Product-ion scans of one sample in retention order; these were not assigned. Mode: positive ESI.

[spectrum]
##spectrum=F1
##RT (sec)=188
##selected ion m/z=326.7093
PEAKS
182.0807 ... 1000 | 164.0705 ... 705 | 89.0590 ... 672
133.0852 ... 579 | 177.1121 ... 374 | 136.0748 ... 230
155.0990 ... 212 | 183.0842 ... 121 | 221.1392 ... 91
144.0763 ... 90 | 166.0903 ... 87 | 318.1964 ... 82
126.0912 ... 79 | 102.0666 ... 72

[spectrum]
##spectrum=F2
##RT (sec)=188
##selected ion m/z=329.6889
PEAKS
89.0593 ... 1000 | 133.0856 ... 651 | 166.0891 ... 585
144.0763 ... 479 | 188.1019 ... 308 | 177.1112 ... 298
221.1333 ... 126 | 283.1755 ... 95 | 210.1154 ... 94
232.1296 ... 74 | 90.0638 ... 73 | 265.1684 ... 63
175.0961 ... 43 | 189.1058 ... 43

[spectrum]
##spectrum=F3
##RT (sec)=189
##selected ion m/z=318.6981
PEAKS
89.0594 ... 1000 | 133.0849 ... 815 | 177.1114 ... 251
155.0986 ... 238 | 124.0809 ... 237 | 102.0677 ... 161
146.0933 ... 139 | 80.0550 ... 105 | 221.1395 ... 88
199.1215 ... 74 | 111.0727 ... 58 | 90.0635 ... 45
107.0698 ... 44 | 87.0440 ... 44

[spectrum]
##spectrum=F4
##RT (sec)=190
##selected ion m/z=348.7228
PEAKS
89.0592 ... 1000 | 133.0854 ... 861 | 177.1116 ... 613
155.0992 ... 299 | 221.1382 ... 255 | 199.1253 ... 218
340.2108 ... 156 | 124.0812 ... 133 | 102.0669 ... 113
340.7103 ... 105 | 166.0900 ... 104 | 144.0763 ... 102
146.0933 ... 91 | 188.1032 ... 90

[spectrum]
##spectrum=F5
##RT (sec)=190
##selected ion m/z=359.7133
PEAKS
89.0593 ... 1000 | 133.0853 ... 605 | 166.0891 ... 455
144.0766 ... 425 | 188.1033 ... 384 | 351.2029 ... 372
177.1115 ... 364 | 210.1159 ... 267 | 232.1296 ... 146
221.1377 ... 113 | 351.7035 ... 107 | 207.0553 ... 94
337.1687 ... 92 | 340.7097 ... 71

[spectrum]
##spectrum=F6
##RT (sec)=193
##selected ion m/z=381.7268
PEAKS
89.0594 ... 1000 | 133.0848 ... 701 | 144.0762 ... 390
177.1111 ... 371 | 166.0907 ... 343 | 373.2160 ... 292
188.1017 ... 290 | 210.1154 ... 181 | 221.1386 ... 173
232.1297 ... 155 | 362.2244 ... 117 | 362.7230 ... 80
373.7144 ... 78 | 254.1419 ... 77

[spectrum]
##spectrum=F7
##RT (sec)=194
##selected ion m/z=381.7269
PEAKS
89.0595 ... 1000 | 133.0854 ... 790 | 166.0894 ... 402
188.1031 ... 358 | 177.1119 ... 353 | 373.2131 ... 350
144.0773 ... 254 | 232.1298 ... 228 | 210.1160 ... 206
362.2229 ... 145 | 362.7263 ... 129 | 221.1373 ... 111
124.0806 ... 103 | 254.1410 ... 85

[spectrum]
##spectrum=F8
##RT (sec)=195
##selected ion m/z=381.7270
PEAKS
89.0591 ... 1000 | 133.0855 ... 733 | 166.0898 ... 446
188.1039 ... 422 | 373.2137 ... 344 | 177.1118 ... 340
144.0765 ... 313 | 210.1166 ... 292 | 221.1385 ... 184
362.2233 ... 142 | 232.1328 ... 134 | 155.0996 ... 133
362.7224 ... 122 | 373.7147 ... 104

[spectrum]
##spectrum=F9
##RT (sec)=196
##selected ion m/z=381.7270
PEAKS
89.0591 ... 1000 | 133.0855 ... 794 | 177.1123 ... 342
373.2148 ... 283 | 188.1031 ... 231 | 166.0896 ... 224
144.0770 ... 185 | 210.1168 ... 170 | 373.7131 ... 135
155.0987 ... 125 | 221.1380 ... 122 | 232.1294 ... 113
124.0798 ... 109 | 362.2242 ... 106

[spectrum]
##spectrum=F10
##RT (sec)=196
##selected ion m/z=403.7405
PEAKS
89.0592 ... 1000 | 133.0853 ... 947 | 177.1112 ... 487
395.2257 ... 468 | 188.1033 ... 365 | 166.0898 ... 352
144.0768 ... 298 | 210.1167 ... 274 | 384.2347 ... 259
232.1285 ... 207 | 221.1385 ... 190 | 384.7384 ... 172
155.0996 ... 158 | 395.7311 ... 157

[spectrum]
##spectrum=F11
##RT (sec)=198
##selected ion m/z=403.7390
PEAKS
89.0591 ... 1000 | 133.0855 ... 979 | 395.2275 ... 631
177.1116 ... 565 | 188.1026 ... 448 | 166.0898 ... 400
144.0765 ... 331 | 210.1170 ... 282 | 384.2362 ... 275
221.1389 ... 248 | 232.1302 ... 246 | 395.7307 ... 186
384.7383 ... 182 | 254.1431 ... 181

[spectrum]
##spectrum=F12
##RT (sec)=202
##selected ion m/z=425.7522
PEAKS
133.0854 ... 1000 | 89.0594 ... 912 | 417.2405 ... 570
177.1109 ... 450 | 188.1032 ... 423 | 221.1373 ... 331
406.2514 ... 275 | 210.1165 ... 271 | 166.0887 ... 264
232.1301 ... 244 | 155.0998 ... 191 | 144.0767 ... 181
243.1488 ... 171 | 406.7530 ... 147

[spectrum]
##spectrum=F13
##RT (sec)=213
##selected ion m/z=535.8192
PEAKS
133.0857 ... 1000 | 89.0591 ... 638 | 527.3077 ... 593
177.1109 ... 425 | 535.8188 ... 406 | 527.8095 ... 296
524.8294 ... 271 | 188.1040 ... 240 | 232.1280 ... 210
210.1149 ... 203 | 533.3396 ... 192 | 166.0897 ... 178
221.1376 ... 169 | 525.3321 ... 165

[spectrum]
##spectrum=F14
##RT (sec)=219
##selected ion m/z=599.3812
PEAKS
89.0589 ... 1000 | 133.0853 ... 963 | 599.3818 ... 732
590.8679 ... 697 | 177.1119 ... 633 | 593.3461 ... 596
221.1385 ... 338 | 593.8522 ... 312 | 591.3721 ... 282
591.8757 ... 198 | 188.1035 ... 197 | 144.0764 ... 188
254.1458 ... 176 | 232.1289 ... 152

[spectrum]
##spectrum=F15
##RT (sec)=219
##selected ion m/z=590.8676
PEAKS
133.0853 ... 1000 | 89.0594 ... 978 | 177.1121 ... 686
221.1368 ... 447 | 243.1518 ... 255 | 188.1041 ... 230
589.3162 ... 211 | 590.8612 ... 208 | 265.1654 ... 165
232.1298 ... 139 | 166.0911 ... 123 | 582.3553 ... 111
210.1171 ... 107 | 131.0689 ... 96

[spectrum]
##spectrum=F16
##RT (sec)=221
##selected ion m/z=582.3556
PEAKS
133.0852 ... 1000 | 89.0589 ... 581 | 177.1126 ... 555
221.1382 ... 428 | 155.0998 ... 269 | 102.0678 ... 245
243.1503 ... 231 | 199.1257 ... 223 | 582.3561 ... 200
87.0420 ... 188 | 124.0794 ... 142 | 265.1665 ... 130
80.0535 ... 128 | 178.1160 ... 126

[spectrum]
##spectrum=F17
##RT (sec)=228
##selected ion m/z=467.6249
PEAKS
89.0595 ... 1000 | 133.0855 ... 825 | 177.1126 ... 625
221.1382 ... 370 | 155.0988 ... 337 | 215.1260 ... 281
199.1249 ... 200 | 166.0885 ... 199 | 188.1039 ... 175
124.0797 ... 173 | 146.0938 ... 168 | 87.0418 ... 162
168.1077 ... 131 | 254.1408 ... 119

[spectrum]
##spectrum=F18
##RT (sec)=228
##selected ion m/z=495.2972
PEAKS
414.3369 ... 1000 | 396.3261 ... 562 | 415.3394 ... 260
495.2953 ... 164 | 397.3286 ... 152 | 474.3574 ... 78
475.3606 ... 46 | 492.3633 ... 26 | 133.0854 ... 25
416.3402 ... 23 | 89.0601 ... 21 | 493.3743 ... 19
398.3323 ... 16 | 115.0745 ... 15

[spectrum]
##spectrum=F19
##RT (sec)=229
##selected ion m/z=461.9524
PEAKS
89.0595 ... 1000 | 133.0849 ... 729 | 177.1091 ... 602
124.0805 ... 355 | 221.1375 ... 302 | 199.1255 ... 264
155.0977 ... 255 | 102.0671 ... 239 | 87.0428 ... 226
80.0531 ... 202 | 134.0887 ... 107 | 175.0978 ... 88
195.1267 ... 68 | 146.0936 ... 66

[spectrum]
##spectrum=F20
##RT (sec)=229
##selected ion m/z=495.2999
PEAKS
414.3368 ... 1000 | 396.3260 ... 597 | 415.3394 ... 277
495.2957 ... 198 | 133.0853 ... 197 | 89.0591 ... 152
397.3276 ... 150 | 177.1129 ... 121 | 416.3451 ... 64
221.1405 ... 63 | 398.3360 ... 59 | 155.0987 ... 56
199.1259 ... 54 | 475.3555 ... 49

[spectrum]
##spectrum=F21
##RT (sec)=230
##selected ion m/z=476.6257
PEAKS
89.0592 ... 1000 | 133.0851 ... 887 | 177.1120 ... 508
221.1383 ... 250 | 155.0979 ... 244 | 80.0555 ... 239
102.0664 ... 220 | 124.0816 ... 218 | 146.0940 ... 161
199.1251 ... 127 | 265.1675 ... 100 | 134.0923 ... 90
144.0768 ... 66 | 131.0736 ... 58

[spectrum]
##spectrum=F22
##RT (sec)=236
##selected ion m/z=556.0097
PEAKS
133.0852 ... 1000 | 89.0595 ... 848 | 177.1115 ... 645
215.1269 ... 497 | 221.1352 ... 345 | 80.0559 ... 269
541.3235 ... 240 | 155.0995 ... 211 | 199.1248 ... 193
232.1314 ... 173 | 210.1155 ... 169 | 166.0911 ... 155
259.1536 ... 145 | 146.0981 ... 135

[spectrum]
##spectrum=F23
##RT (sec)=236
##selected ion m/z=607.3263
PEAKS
607.3296 ... 1000 | 180.1032 ... 328 | 303.1685 ... 248
301.1498 ... 105 | 133.0858 ... 84 | 89.0590 ... 63
604.3720 ... 44 | 197.1195 ... 38 | 257.1286 ... 38
81.0323 ... 36 | 318.1508 ... 35 | 304.1794 ... 34
177.1109 ... 34 | 315.1340 ... 31

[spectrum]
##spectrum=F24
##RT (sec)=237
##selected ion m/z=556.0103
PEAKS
89.0593 ... 1000 | 133.0854 ... 880 | 177.1111 ... 635
215.1267 ... 315 | 166.0898 ... 290 | 155.0960 ... 261
221.1404 ... 230 | 87.0455 ... 228 | 199.1250 ... 223
168.1059 ... 213 | 90.0640 ... 204 | 146.0930 ... 188
243.1491 ... 183 | 103.0373 ... 144

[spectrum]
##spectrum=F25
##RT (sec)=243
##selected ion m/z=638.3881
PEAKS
133.0851 ... 1000 | 177.1104 ... 692 | 89.0582 ... 532
155.0975 ... 315 | 124.0811 ... 264 | 199.1250 ... 200
87.0414 ... 197 | 146.0910 ... 177 | 636.3857 ... 163
117.0898 ... 141 | 221.1408 ... 137 | 635.3229 ... 137
265.1623 ... 132 | 243.1494 ... 122

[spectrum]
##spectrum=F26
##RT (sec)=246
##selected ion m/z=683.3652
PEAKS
266.1013 ... 1000 | 391.1854 ... 519 | 303.1719 ... 397
177.1121 ... 255 | 267.1020 ... 220 | 194.1167 ... 213
89.0596 ... 200 | 133.0840 ... 176 | 683.3607 ... 159
204.1016 ... 152 | 220.0944 ... 143 | 293.1885 ... 131
178.0862 ... 120 | 329.1831 ... 104

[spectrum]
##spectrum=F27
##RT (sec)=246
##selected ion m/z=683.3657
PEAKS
266.1010 ... 1000 | 303.1705 ... 755 | 391.1859 ... 726
194.1174 ... 580 | 204.1012 ... 485 | 220.0961 ... 348
293.1858 ... 335 | 294.1886 ... 259 | 267.1030 ... 239
319.2021 ... 228 | 683.3639 ... 200 | 329.1862 ... 195
133.0815 ... 171 | 392.1931 ... 170

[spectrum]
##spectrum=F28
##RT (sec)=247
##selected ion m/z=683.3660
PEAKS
266.1022 ... 1000 | 391.1859 ... 622 | 303.1697 ... 577
194.1159 ... 317 | 204.1004 ... 267 | 220.0961 ... 236
683.3640 ... 188 | 319.2005 ... 178 | 329.1881 ... 176
392.1928 ... 162 | 293.1860 ... 134 | 176.1070 ... 99
195.1230 ... 83 | 267.1037 ... 81

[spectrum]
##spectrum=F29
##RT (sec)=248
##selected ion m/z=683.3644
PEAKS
266.1015 ... 1000 | 391.1873 ... 723 | 303.1720 ... 571
194.1173 ... 527 | 293.1868 ... 270 | 319.1977 ... 267
220.0970 ... 235 | 392.1865 ... 228 | 204.1015 ... 190
329.1885 ... 164 | 304.1738 ... 163 | 683.3726 ... 162
126.0911 ... 130 | 267.1061 ... 119

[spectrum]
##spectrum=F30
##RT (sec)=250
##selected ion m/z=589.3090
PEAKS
589.3029 ... 1000 | 133.0857 ... 612 | 466.2316 ... 426
465.2244 ... 390 | 89.0609 ... 374 | 586.3777 ... 365
199.1306 ... 314 | 177.1102 ... 298 | 464.2188 ... 208
221.1371 ... 174 | 102.0684 ... 166 | 450.1964 ... 150
587.3779 ... 150 | 124.0815 ... 133

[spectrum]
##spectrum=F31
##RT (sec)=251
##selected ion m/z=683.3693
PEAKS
266.1007 ... 1000 | 391.1882 ... 514 | 194.1171 ... 266
303.1702 ... 223 | 220.0975 ... 209 | 293.1874 ... 164
392.1909 ... 162 | 319.2010 ... 153 | 267.1032 ... 129
683.3759 ... 129 | 176.1071 ... 118 | 204.1008 ... 107
345.1829 ... 103 | 134.0942 ... 87

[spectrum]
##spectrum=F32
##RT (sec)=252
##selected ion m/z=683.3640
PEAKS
266.1015 ... 1000 | 391.1866 ... 681 | 194.1181 ... 455
303.1704 ... 435 | 220.0979 ... 360 | 319.2022 ... 266
293.1832 ... 198 | 683.3705 ... 194 | 392.1888 ... 181
267.1044 ... 147 | 178.0858 ... 111 | 681.4057 ... 100
204.0991 ... 94 | 329.1855 ... 93

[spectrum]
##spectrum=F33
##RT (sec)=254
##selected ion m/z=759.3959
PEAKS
270.1482 ... 1000 | 759.3950 ... 784 | 303.1693 ... 575
595.3488 ... 438 | 280.1320 ... 387 | 345.1783 ... 370
395.2252 ... 267 | 149.0957 ... 209 | 271.1538 ... 209
470.2685 ... 209 | 757.3844 ... 205 | 161.0599 ... 192
757.4394 ... 185 | 294.1869 ... 178

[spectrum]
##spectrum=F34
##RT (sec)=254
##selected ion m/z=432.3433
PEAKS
414.3384 ... 1000 | 415.3387 ... 355 | 430.2882 ... 120
432.3467 ... 105 | 430.3273 ... 76 | 146.0271 ... 72
175.1117 ... 70 | 413.3102 ... 59 | 255.2127 ... 46
391.1659 ... 45 | 112.0761 ... 43 | 415.2531 ... 42
215.1775 ... 40 | 121.0646 ... 38

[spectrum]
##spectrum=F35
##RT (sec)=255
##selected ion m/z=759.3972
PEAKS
395.2369 ... 1000 | 303.1731 ... 806 | 280.1297 ... 643
396.2297 ... 570 | 270.1505 ... 545 | 759.3987 ... 401
467.2183 ... 395 | 595.3505 ... 326 | 81.0324 ... 320
405.2212 ... 279 | 757.4124 ... 260 | 252.1355 ... 245
345.1766 ... 235 | 89.0622 ... 229

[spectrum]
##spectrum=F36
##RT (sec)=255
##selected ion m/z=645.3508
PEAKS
180.1017 ... 1000 | 645.3503 ... 329 | 89.0608 ... 283
181.1071 ... 233 | 199.1256 ... 223 | 643.3031 ... 207
133.0835 ... 127 | 177.1093 ... 127 | 305.1898 ... 118
466.2320 ... 110 | 243.1524 ... 108 | 102.0653 ... 104
360.1461 ... 104 | 306.1785 ... 95

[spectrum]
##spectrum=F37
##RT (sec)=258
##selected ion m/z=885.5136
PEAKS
885.5070 ... 1000 | 760.4258 ... 283 | 635.3476 ... 266
883.5037 ... 237 | 636.3455 ... 229 | 510.2599 ... 153
761.4387 ... 110 | 344.1697 ... 93 | 882.4912 ... 79
759.4107 ... 78 | 468.2565 ... 76 | 345.1888 ... 72
187.0846 ... 68 | 131.0871 ... 67

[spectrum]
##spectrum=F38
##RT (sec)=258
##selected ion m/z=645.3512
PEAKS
180.1000 ... 1000 | 305.1873 ... 467 | 645.3467 ... 395
643.3415 ... 329 | 613.3030 ... 210 | 435.2025 ... 208
518.2495 ... 208 | 339.1340 ... 199 | 306.1852 ... 184
89.0601 ... 176 | 301.1578 ... 167 | 527.3194 ... 164
162.0967 ... 161 | 409.7398 ... 161

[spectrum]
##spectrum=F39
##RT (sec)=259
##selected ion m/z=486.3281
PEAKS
143.1075 ... 1000 | 469.2997 ... 479 | 470.3195 ... 316
271.2014 ... 210 | 133.0872 ... 205 | 441.3004 ... 200
483.3240 ... 200 | 273.2182 ... 178 | 484.3381 ... 161
410.3118 ... 157 | 483.2769 ... 152 | 273.1427 ... 118
265.1617 ... 116 | 99.0823 ... 113

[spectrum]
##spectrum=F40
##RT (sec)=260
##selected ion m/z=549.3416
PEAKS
549.3425 ... 1000 | 300.1835 ... 612 | 299.1765 ... 503
426.2747 ... 152 | 301.1888 ... 141 | 424.2607 ... 100
425.2679 ... 90 | 241.1715 ... 69 | 547.3183 ... 66
225.1388 ... 62 | 302.1864 ... 52 | 227.1558 ... 47
547.3609 ... 47 | 271.1471 ... 45

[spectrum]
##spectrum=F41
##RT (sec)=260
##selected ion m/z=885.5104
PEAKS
885.5102 ... 1000 | 343.1636 ... 200 | 760.4301 ... 200
635.3466 ... 119 | 883.4943 ... 107 | 636.3483 ... 58
510.2554 ... 51 | 761.4341 ... 50 | 633.3301 ... 49
882.4714 ... 47 | 511.2567 ... 43 | 81.0324 ... 39
508.2353 ... 36 | 502.2935 ... 30

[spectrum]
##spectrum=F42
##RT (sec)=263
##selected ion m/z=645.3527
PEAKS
180.1011 ... 1000 | 645.3505 ... 449 | 305.1840 ... 251
133.0869 ... 208 | 306.1916 ... 121 | 342.2194 ... 99
124.0799 ... 97 | 627.3334 ... 82 | 525.3011 ... 81
310.1272 ... 75 | 527.3314 ... 75 | 177.1125 ... 73
180.1698 ... 73 | 97.1083 ... 69

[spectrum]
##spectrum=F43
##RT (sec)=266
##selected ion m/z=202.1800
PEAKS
202.1782 ... 1000 | 184.1688 ... 186 | 174.1844 ... 167
156.1730 ... 79 | 186.1294 ... 79 | 76.0542 ... 67
122.0726 ... 67 | 183.1306 ... 67

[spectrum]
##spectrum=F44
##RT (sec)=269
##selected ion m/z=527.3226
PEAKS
527.3196 ... 1000 | 342.2159 ... 948 | 402.2442 ... 228
525.3143 ... 181 | 135.1168 ... 144 | 384.2297 ... 133
185.1281 ... 131 | 177.1260 ... 126 | 343.2236 ... 120
115.0751 ... 99 | 217.1282 ... 90 | 153.1490 ... 88
180.1004 ... 86 | 269.1946 ... 86

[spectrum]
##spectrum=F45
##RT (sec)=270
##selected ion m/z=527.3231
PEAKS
527.3217 ... 1000 | 342.2130 ... 522 | 343.2201 ... 313
524.2032 ... 152 | 117.0885 ... 146 | 491.3078 ... 139
347.1946 ... 136 | 395.2933 ... 133 | 384.2315 ... 127
346.2719 ... 120 | 251.1425 ... 117 | 273.2307 ... 117
525.2294 ... 117 | 147.1191 ... 114

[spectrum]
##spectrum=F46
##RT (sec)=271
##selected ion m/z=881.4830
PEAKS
881.4744 ... 1000 | 631.3113 ... 204 | 343.1598 ... 160
879.4638 ... 159 | 756.3887 ... 149 | 879.4299 ... 148
632.3190 ... 80 | 761.4182 ... 79 | 177.0926 ... 76
379.2888 ... 76 | 453.2664 ... 73 | 129.0721 ... 70
623.3518 ... 70 | 494.4624 ... 68

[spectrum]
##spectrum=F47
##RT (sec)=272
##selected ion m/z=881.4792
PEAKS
881.4875 ... 1000 | 756.3929 ... 242 | 631.3118 ... 211
879.4637 ... 169 | 379.3010 ... 127 | 632.3209 ... 108
343.1653 ... 106 | 248.1362 ... 99 | 145.0992 ... 97
879.5092 ... 92 | 144.0862 ... 90 | 269.1154 ... 88
547.5092 ... 86 | 219.1329 ... 84

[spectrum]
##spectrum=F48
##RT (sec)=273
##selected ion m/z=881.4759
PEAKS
881.4852 ... 1000 | 756.3971 ... 208 | 343.1649 ... 146
133.0839 ... 107 | 631.2964 ... 107 | 498.2619 ... 87
245.1497 ... 85 | 151.0771 ... 76 | 303.1688 ... 76
758.4057 ... 76 | 879.4405 ... 73 | 466.2308 ... 62
761.4347 ... 62 | 548.3699 ... 60

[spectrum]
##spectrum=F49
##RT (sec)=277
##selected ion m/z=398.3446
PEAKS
398.3434 ... 1000 | 396.2935 ... 125 | 363.2986 ... 80
382.3146 ... 49 | 378.2682 ... 38 | 378.2913 ... 38
381.3121 ... 37 | 133.1014 ... 28 | 113.0994 ... 28
331.2432 ... 28 | 346.1964 ... 28 | 98.0092 ... 26
381.2570 ... 24 | 395.2892 ... 24

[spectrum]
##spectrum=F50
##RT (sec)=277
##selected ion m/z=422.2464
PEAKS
405.3087 ... 1000 | 130.0633 ... 583 | 131.1169 ... 301
293.1814 ... 275 | 387.3006 ... 215 | 406.3164 ... 215
180.1079 ... 171 | 131.0726 ... 165 | 145.1006 ... 142
415.1440 ... 142 | 215.1785 ... 133 | 223.1332 ... 130
420.2350 ... 117 | 308.2102 ... 111

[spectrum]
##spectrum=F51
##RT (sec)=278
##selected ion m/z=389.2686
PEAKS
389.2693 ... 1000 | 201.1634 ... 292 | 371.2509 ... 282
177.1348 ... 226 | 121.0983 ... 193 | 119.0837 ... 187
387.2467 ... 180 | 309.2479 ... 174 | 227.1466 ... 157
325.2527 ... 151 | 387.1988 ... 151 | 374.2678 ... 148
186.1153 ... 138 | 206.0976 ... 134

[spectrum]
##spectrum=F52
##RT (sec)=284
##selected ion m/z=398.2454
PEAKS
142.0262 ... 1000 | 147.1208 ... 98 | 133.1015 ... 86
380.2795 ... 85 | 125.1371 ... 80 | 379.3039 ... 76
143.0238 ... 70 | 241.1982 ... 68 | 194.0842 ... 66
180.1072 ... 61 | 161.1284 ... 56 | 345.2590 ... 56
187.0333 ... 55 | 143.0821 ... 53

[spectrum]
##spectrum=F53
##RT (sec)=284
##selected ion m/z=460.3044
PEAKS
460.3085 ... 1000 | 157.0969 ... 147 | 458.2598 ... 147
325.2338 ... 146 | 444.3210 ... 126 | 458.3581 ... 123
442.2938 ... 104 | 221.1595 ... 102 | 249.1839 ... 102
145.0667 ... 94 | 307.2355 ... 90 | 458.3143 ... 88
327.2621 ... 85 | 109.1031 ... 81

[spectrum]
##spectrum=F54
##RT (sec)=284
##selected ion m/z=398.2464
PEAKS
142.0236 ... 1000 | 379.3014 ... 139 | 161.1369 ... 118
133.9696 ... 102 | 386.7187 ... 102 | 323.1830 ... 100
257.2060 ... 98 | 379.2563 ... 98 | 276.1008 ... 94
269.2349 ... 89 | 135.1202 ... 83 | 221.1608 ... 83
207.1200 ... 74 | 230.1207 ... 72

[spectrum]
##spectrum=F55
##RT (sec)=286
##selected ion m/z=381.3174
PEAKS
379.2953 ... 1000 | 363.3004 ... 644 | 361.2829 ... 541
362.2895 ... 366 | 364.3073 ... 259 | 365.3117 ... 226
348.2940 ... 222 | 344.2522 ... 178 | 151.0770 ... 137
123.0818 ... 135 | 379.2106 ... 128 | 161.1303 ... 120
189.0967 ... 120 | 147.0766 ... 118

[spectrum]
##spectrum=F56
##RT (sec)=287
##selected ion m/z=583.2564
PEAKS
583.2612 ... 1000 | 297.1235 ... 646 | 580.3578 ... 149
299.1387 ... 140 | 187.1497 ... 125 | 349.2379 ... 123
500.4187 ... 123 | 241.1809 ... 116 | 435.1901 ... 111
197.1594 ... 106 | 199.1247 ... 94 | 225.1016 ... 94
146.0654 ... 92 | 209.1006 ... 92

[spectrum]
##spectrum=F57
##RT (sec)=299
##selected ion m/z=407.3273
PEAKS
171.1375 ... 1000 | 407.3297 ... 161 | 391.2832 ... 135
327.2670 ... 112 | 373.2721 ... 104 | 355.2572 ... 99
387.2716 ... 67 | 392.2812 ... 59 | 405.1896 ... 58
405.2744 ... 50 | 114.0917 ... 46 | 259.1999 ... 46
309.2504 ... 43 | 133.0896 ... 39

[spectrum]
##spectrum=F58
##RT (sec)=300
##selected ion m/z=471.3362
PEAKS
171.1374 ... 1000 | 453.3074 ... 143 | 172.1416 ... 108
454.3080 ... 56 | 89.0601 ... 50 | 471.3369 ... 35
469.2937 ... 24 | 469.2094 ... 24 | 133.0857 ... 23
177.1125 ... 21 | 455.3094 ... 19 | 173.1409 ... 10
303.2167 ... 10

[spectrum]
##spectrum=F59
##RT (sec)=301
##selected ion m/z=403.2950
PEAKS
401.2151 ... 1000 | 403.2902 ... 306 | 386.2705 ... 268
322.2539 ... 126 | 200.1502 ... 97 | 81.0672 ... 94
125.0596 ... 85 | 387.2488 ... 84 | 163.1420 ... 75
163.1102 ... 73 | 342.2722 ... 73 | 275.1059 ... 72
149.0997 ... 70 | 249.1485 ... 70

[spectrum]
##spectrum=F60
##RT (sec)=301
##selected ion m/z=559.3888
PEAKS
171.1375 ... 1000 | 541.3582 ... 275 | 559.3874 ... 208
172.1419 ... 118 | 542.3590 ... 82 | 133.0855 ... 63
89.0592 ... 34 | 177.1120 ... 29 | 303.2164 ... 19
419.2242 ... 17 | 543.3618 ... 16 | 215.1636 ... 14
173.1412 ... 12 | 221.1369 ... 12

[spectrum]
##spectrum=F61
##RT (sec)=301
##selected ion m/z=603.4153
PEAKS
171.1371 ... 1000 | 603.4146 ... 176 | 585.3857 ... 136
172.1413 ... 112 | 133.0858 ... 76 | 586.3860 ... 64
89.0592 ... 45 | 177.1118 ... 22 | 587.3881 ... 13
303.2162 ... 12 | 134.0889 ... 11 | 178.1174 ... 11
173.1454 ... 10 | 221.1368 ... 10

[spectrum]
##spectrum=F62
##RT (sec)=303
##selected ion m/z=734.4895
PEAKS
171.1375 ... 1000 | 734.4941 ... 575 | 172.1408 ... 152
133.0874 ... 65 | 717.4691 ... 64 | 343.1299 ... 49
89.0593 ... 45 | 718.4717 ... 39 | 215.1608 ... 21
595.3393 ... 20 | 303.2153 ... 18 | 134.0912 ... 17
127.1113 ... 16 | 417.3402 ... 16

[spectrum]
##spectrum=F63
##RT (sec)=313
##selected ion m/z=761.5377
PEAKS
389.2703 ... 1000 | 371.2587 ... 875 | 325.2525 ... 384
372.2615 ... 318 | 390.2712 ... 242 | 326.2519 ... 162
373.2735 ... 139 | 353.2551 ... 97 | 336.2405 ... 83
147.1170 ... 80 | 213.1594 ... 80 | 307.2407 ... 76
199.1526 ... 71 | 355.2624 ... 68

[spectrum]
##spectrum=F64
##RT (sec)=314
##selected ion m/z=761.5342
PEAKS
389.2678 ... 1000 | 371.2579 ... 946 | 325.2550 ... 405
390.2735 ... 235 | 373.2713 ... 205 | 372.2597 ... 189
353.2438 ... 139 | 147.1160 ... 135 | 335.2331 ... 119
355.2593 ... 90 | 326.2544 ... 88 | 354.2539 ... 77
157.0995 ... 61 | 372.2204 ... 59

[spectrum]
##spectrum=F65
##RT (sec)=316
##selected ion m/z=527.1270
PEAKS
527.1282 ... 1000 | 146.0263 ... 562 | 172.0413 ... 191
273.0761 ... 184 | 249.0714 ... 182 | 291.0617 ... 165
128.0501 ... 145 | 392.0897 ... 125 | 304.1116 ... 118
114.0364 ... 113 | 221.0730 ... 100 | 143.0626 ... 98
394.0884 ... 87 | 175.0854 ... 82

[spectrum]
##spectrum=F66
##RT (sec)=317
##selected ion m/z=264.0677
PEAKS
172.0429 ... 1000 | 143.0634 ... 438 | 146.0084 ... 361
190.0338 ... 219 | 206.0320 ... 203 | 100.0200 ... 191
174.0377 ... 162 | 148.0042 ... 156 | 146.0304 ... 112
97.0786 ... 95 | 145.0008 ... 85 | 191.0303 ... 82
173.0478 ... 71 | 114.0333 ... 70

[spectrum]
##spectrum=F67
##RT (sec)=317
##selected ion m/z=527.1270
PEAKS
527.1266 ... 1000 | 146.0264 ... 447 | 172.0424 ... 289
392.0921 ... 198 | 175.0870 ... 172 | 322.1028 ... 144
249.0715 ... 136 | 190.0338 ... 131 | 291.0615 ... 127
143.0624 ... 107 | 114.0366 ... 97 | 247.0565 ... 96
273.0722 ... 94 | 393.0923 ... 85

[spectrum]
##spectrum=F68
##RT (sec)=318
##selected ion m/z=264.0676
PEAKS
172.0409 ... 1000 | 143.0643 ... 490 | 146.0086 ... 464
206.0335 ... 162 | 241.0788 ... 148 | 146.0283 ... 123
148.0397 ... 118 | 175.0856 ... 111 | 115.8874 ... 109
178.0409 ... 109 | 102.0346 ... 101 | 144.0499 ... 101
159.0354 ... 78 | 189.0539 ... 75

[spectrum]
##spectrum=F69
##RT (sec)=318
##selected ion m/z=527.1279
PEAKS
527.1260 ... 1000 | 146.0262 ... 515 | 172.0416 ... 362
392.0925 ... 228 | 291.0596 ... 177 | 114.0370 ... 172
143.0621 ... 163 | 175.0842 ... 144 | 249.0719 ... 134
322.1061 ... 128 | 190.0336 ... 122 | 221.0736 ... 113
173.0438 ... 84 | 128.0495 ... 84

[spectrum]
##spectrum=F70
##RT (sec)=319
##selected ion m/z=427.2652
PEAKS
285.2410 ... 1000 | 286.2423 ... 302 | 254.2468 ... 135
409.3437 ... 106 | 408.2473 ... 97 | 365.2087 ... 72
409.2592 ... 66 | 425.2484 ... 66 | 411.2932 ... 64
211.2044 ... 57 | 114.0929 ... 44 | 325.2534 ... 42
113.0959 ... 41 | 216.0625 ... 40

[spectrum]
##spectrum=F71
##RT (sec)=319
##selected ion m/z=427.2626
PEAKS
285.2417 ... 1000 | 408.2491 ... 238 | 286.2443 ... 213
254.2473 ... 169 | 365.2100 ... 95 | 409.2469 ... 59
427.2626 ... 58 | 408.2874 ... 55 | 409.3409 ... 54
85.1018 ... 53 | 173.0162 ... 44 | 231.1730 ... 41
83.0478 ... 39 | 171.1070 ... 39

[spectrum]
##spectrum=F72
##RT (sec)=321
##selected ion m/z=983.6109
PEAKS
691.4315 ... 1000 | 566.3497 ... 623 | 692.4337 ... 420
567.3488 ... 202 | 506.3269 ... 200 | 357.1482 ... 113
689.4138 ... 112 | 507.3282 ... 81 | 693.4341 ... 72
673.4258 ... 45 | 564.3322 ... 43 | 983.6022 ... 42
358.1500 ... 40 | 596.3384 ... 40

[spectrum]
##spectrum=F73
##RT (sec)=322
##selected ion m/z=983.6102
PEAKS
691.4320 ... 1000 | 566.3482 ... 614 | 692.4350 ... 434
567.3515 ... 193 | 506.3249 ... 143 | 357.1458 ... 140
693.4382 ... 106 | 507.3289 ... 62 | 568.3501 ... 52
548.3405 ... 45 | 595.3453 ... 44 | 983.6118 ... 39
689.4144 ... 38 | 673.4095 ... 31

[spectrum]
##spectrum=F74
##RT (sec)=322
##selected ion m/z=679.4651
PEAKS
679.4608 ... 1000 | 335.1670 ... 53 | 85.0636 ... 39
677.4078 ... 31 | 121.1000 ... 30 | 677.2974 ... 28
199.1454 ... 27 | 565.7095 ... 26 | 171.1161 ... 25
470.3436 ... 24 | 676.9244 ... 23 | 621.2896 ... 23
179.0717 ... 21 | 133.0908 ... 20

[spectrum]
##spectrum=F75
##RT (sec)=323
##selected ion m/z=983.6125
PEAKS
691.4330 ... 1000 | 566.3488 ... 549 | 692.4341 ... 520
567.3536 ... 275 | 506.3286 ... 210 | 357.1472 ... 150
693.4396 ... 136 | 595.3491 ... 69 | 507.3363 ... 60
568.3611 ... 54 | 631.4036 ... 49 | 548.3395 ... 48
669.3247 ... 46 | 673.4266 ... 43

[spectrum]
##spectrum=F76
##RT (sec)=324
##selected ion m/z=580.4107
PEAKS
580.4123 ... 1000 | 455.3289 ... 717 | 437.3174 ... 381
393.3232 ... 246 | 456.3317 ... 196 | 438.3187 ... 117
394.3360 ... 112 | 518.4041 ... 107 | 193.1366 ... 89
578.3511 ... 86 | 439.2923 ... 76 | 89.0578 ... 72
133.0856 ... 72 | 131.0841 ... 68

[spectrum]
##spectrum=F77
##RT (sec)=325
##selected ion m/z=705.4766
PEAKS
357.2793 ... 1000 | 358.2811 ... 292 | 355.2627 ... 202
373.2763 ... 177 | 337.2530 ... 155 | 356.2659 ... 117
375.2890 ... 79 | 374.2800 ... 67 | 339.2642 ... 64
215.1768 ... 60 | 145.1001 ... 54 | 135.1153 ... 50
359.2881 ... 49 | 159.1161 ... 48

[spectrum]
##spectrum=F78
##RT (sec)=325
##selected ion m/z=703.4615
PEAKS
355.2617 ... 1000 | 357.2786 ... 885 | 373.2741 ... 712
337.2520 ... 241 | 356.2658 ... 238 | 358.2786 ... 193
374.2754 ... 152 | 375.2848 ... 125 | 247.1697 ... 99
338.2519 ... 94 | 319.2430 ... 84 | 213.1633 ... 58
147.1145 ... 58 | 135.1166 ... 57

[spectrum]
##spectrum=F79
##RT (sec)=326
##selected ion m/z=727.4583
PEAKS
413.2659 ... 1000 | 415.2808 ... 467 | 414.2694 ... 264
416.2832 ... 113 | 725.3331 ... 91 | 433.2952 ... 90
335.2209 ... 48 | 357.2753 ... 42 | 121.1027 ... 38
724.4261 ... 35 | 323.2568 ... 33 | 417.3055 ... 32
373.2646 ... 31 | 283.2067 ... 31

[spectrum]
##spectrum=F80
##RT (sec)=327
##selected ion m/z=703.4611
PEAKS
355.2615 ... 1000 | 373.2742 ... 988 | 357.2784 ... 549
337.2523 ... 363 | 356.2648 ... 212 | 374.2741 ... 176
375.2881 ... 135 | 213.1606 ... 88 | 285.1871 ... 85
147.1153 ... 67 | 358.2809 ... 67 | 345.2028 ... 65
338.2602 ... 62 | 285.2194 ... 50

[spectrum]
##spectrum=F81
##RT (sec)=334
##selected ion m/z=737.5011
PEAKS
737.5072 ... 1000 | 681.3540 ... 65 | 439.2046 ... 53
298.1849 ... 49 | 734.3925 ... 47 | 297.1871 ... 46
634.4144 ... 45 | 159.1165 ... 44 | 143.0717 ... 38
717.3096 ... 38 | 734.4595 ... 38 | 117.0580 ... 35
438.2446 ... 35 | 246.1384 ... 34

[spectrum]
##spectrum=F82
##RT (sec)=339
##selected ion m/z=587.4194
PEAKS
199.1692 ... 1000 | 569.3887 ... 189 | 587.4193 ... 180
200.1732 ... 118 | 133.0856 ... 59 | 570.3965 ... 54
177.1118 ... 41 | 89.0590 ... 39 | 584.2775 ... 29
331.2479 ... 24 | 585.2874 ... 15 | 571.3940 ... 14
201.1623 ... 12

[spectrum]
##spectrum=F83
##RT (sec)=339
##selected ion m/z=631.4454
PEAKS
199.1690 ... 1000 | 631.4453 ... 165 | 613.4151 ... 156
200.1727 ... 131 | 89.0591 ... 68 | 133.0854 ... 63
614.4193 ... 51 | 177.1125 ... 24 | 243.1933 ... 11

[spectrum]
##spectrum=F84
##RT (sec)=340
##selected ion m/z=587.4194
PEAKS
199.1688 ... 1000 | 569.3896 ... 120 | 587.4175 ... 111
200.1724 ... 95 | 89.0595 ... 43 | 570.3946 ... 43
133.0851 ... 40 | 584.2776 ... 18 | 177.1112 ... 18
201.1750 ... 15 | 331.2484 ... 14

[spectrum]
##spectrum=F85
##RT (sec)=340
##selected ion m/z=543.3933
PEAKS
199.1689 ... 1000 | 525.3624 ... 158 | 200.1728 ... 152
543.3920 ... 83 | 526.3669 ... 52 | 89.0596 ... 28
177.1113 ... 28 | 133.0855 ... 27 | 527.3705 ... 14
331.2458 ... 13 | 201.1724 ... 12

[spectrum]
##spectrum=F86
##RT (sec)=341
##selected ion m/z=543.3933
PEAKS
199.1688 ... 1000 | 525.3635 ... 176 | 200.1732 ... 127
526.3652 ... 72 | 543.3931 ... 60 | 89.0589 ... 49
133.0855 ... 47 | 177.1115 ... 24 | 527.3656 ... 16
201.1765 ... 14

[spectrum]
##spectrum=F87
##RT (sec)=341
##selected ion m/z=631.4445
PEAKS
199.1690 ... 1000 | 631.4467 ... 197 | 613.4145 ... 159
200.1730 ... 129 | 89.0598 ... 47 | 133.0860 ... 46
614.4143 ... 39 | 177.1109 ... 31 | 331.2458 ... 14
463.2496 ... 13 | 615.4170 ... 12 | 201.1746 ... 10

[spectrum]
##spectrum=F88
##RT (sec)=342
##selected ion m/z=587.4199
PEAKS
199.1689 ... 1000 | 569.3892 ... 163 | 200.1724 ... 124
587.4195 ... 119 | 570.3932 ... 60 | 133.0859 ... 53
89.0589 ... 49 | 177.1126 ... 32 | 584.2752 ... 24
201.1692 ... 22 | 331.2465 ... 16 | 287.2186 ... 13
221.1348 ... 11

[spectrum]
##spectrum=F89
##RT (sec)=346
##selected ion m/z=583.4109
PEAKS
458.3263 ... 1000 | 583.4105 ... 800 | 459.3290 ... 325
440.3173 ... 258 | 581.2969 ... 246 | 581.3913 ... 106
565.3945 ... 76 | 133.0848 ... 53 | 89.0590 ... 51
521.2696 ... 47 | 396.3301 ... 39 | 441.3102 ... 36
227.1797 ... 36 | 523.2485 ... 34

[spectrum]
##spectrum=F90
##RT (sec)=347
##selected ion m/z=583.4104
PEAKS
583.4090 ... 1000 | 458.3286 ... 942 | 459.3288 ... 217
581.2943 ... 157 | 440.3167 ... 124 | 565.4036 ... 102
126.0896 ... 83 | 396.3285 ... 72 | 441.3151 ... 66
460.3313 ... 59 | 133.0872 ... 48 | 195.1483 ... 44
145.0998 ... 36 | 135.1174 ... 36

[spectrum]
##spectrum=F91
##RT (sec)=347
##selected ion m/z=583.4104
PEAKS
583.4114 ... 1000 | 458.3259 ... 696 | 459.3276 ... 196
581.2932 ... 128 | 440.3164 ... 101 | 565.4012 ... 55
227.1801 ... 51 | 396.3232 ... 42 | 441.3142 ... 35
460.3492 ... 34 | 422.3049 ... 33 | 581.3982 ... 31
566.4019 ... 29 | 201.1620 ... 28

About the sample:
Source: Homo sapiens
Mass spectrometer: maXis
Study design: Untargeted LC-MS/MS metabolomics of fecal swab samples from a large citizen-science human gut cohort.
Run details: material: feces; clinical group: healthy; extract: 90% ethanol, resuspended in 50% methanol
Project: AmericanGut3K dataset
